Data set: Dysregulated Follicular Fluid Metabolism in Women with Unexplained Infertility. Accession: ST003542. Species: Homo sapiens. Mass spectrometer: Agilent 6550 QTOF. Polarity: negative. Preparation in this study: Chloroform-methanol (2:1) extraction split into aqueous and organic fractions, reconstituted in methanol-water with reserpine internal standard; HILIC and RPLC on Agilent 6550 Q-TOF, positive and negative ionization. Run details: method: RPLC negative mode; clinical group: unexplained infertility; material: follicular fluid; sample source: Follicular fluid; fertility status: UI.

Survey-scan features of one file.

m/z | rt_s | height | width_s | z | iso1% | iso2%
334.997 | 1246 | 2.6e2 | 11 | - | - | -
154.949 | 1247 | 8.5e2 | 45 | - | - | -
180.859 | 1247 | 4.4e2 | 19 | - | - | -
162.998 | 1247 | 3.6e2 | 13 | - | - | -
266.986 | 1249 | 6.6e2 | 16 | - | - | -
179.841 | 1249 | 5.3e2 | 64 | - | - | -
214.995 | 1249 | 4.1e2 | 28 | - | - | -
264.780 | 1251 | 3.6e2 | 8 | - | - | -
212.893 | 1252 | 6.3e2 | 49 | - | - | -
177.843 | 1252 | 5.3e2 | 30 | - | - | -
186.872 | 1252 | 3.6e2 | 15 | - | - | -
266.799 | 1252 | 3.3e2 | 7 | - | - | -
254.986 | 1253 | 6.5e2 | 15 | - | - | -
216.989 | 1254 | 5.4e2 | 36 | - | - | -
180.988 | 1254 | 5.1e2 | 8 | - | - | -
286.991 | 1254 | 3.6e2 | 20 | - | - | -
314.876 | 1255 | 6.9e2 | 9 | - | - | -
146.987 | 1255 | 4.9e2 | 13 | - | - | -
179.839 | 1255 | 3.9e2 | 9 | - | - | -
218.986 | 1255 | 3.7e2 | 10 | - | - | -
230.984 | 1256 | 5.1e2 | 15 | - | - | -
270.797 | 1256 | 3.4e2 | 16 | - | - | -
274.996 | 1257 | 3.2e2 | 5 | - | - | -
168.949 | 1258 | 4.3e2 | 21 | - | - | -
115.919 | 1260 | 5.1e2 | 49 | - | - | -
258.921 | 1261 | 4.2e2 | 18 | - | - | -
268.799 | 1262 | 5.8e2 | 28 | - | - | -
280.982 | 1263 | 4.2e2 | 6 | - | - | -
377.082 | 1263 | 3.2e2 | 9 | - | - | -
175.839 | 1264 | 6.5e2 | 56 | - | - | -
173.841 | 1264 | 6.4e2 | 134 | - | - | -
217.848 | 1264 | 5.9e2 | 27 | - | - | -
130.992 | 1264 | 4.9e2 | 63 | - | - | -
208.903 | 1265 | 9.0e2 | 40 | - | - | -
310.913 | 1265 | 4.1e2 | 33 | - | - | -
142.992 | 1265 | 2.8e2 | 9 | - | - | -
314.879 | 1266 | 8.4e2 | 38 | - | - | -
254.987 | 1266 | 5.0e2 | 10 | - | - | -
310.880 | 1266 | 4.7e2 | 16 | - | - | -
110.907 | 1267 | 7.3e2 | 30 | - | - | -
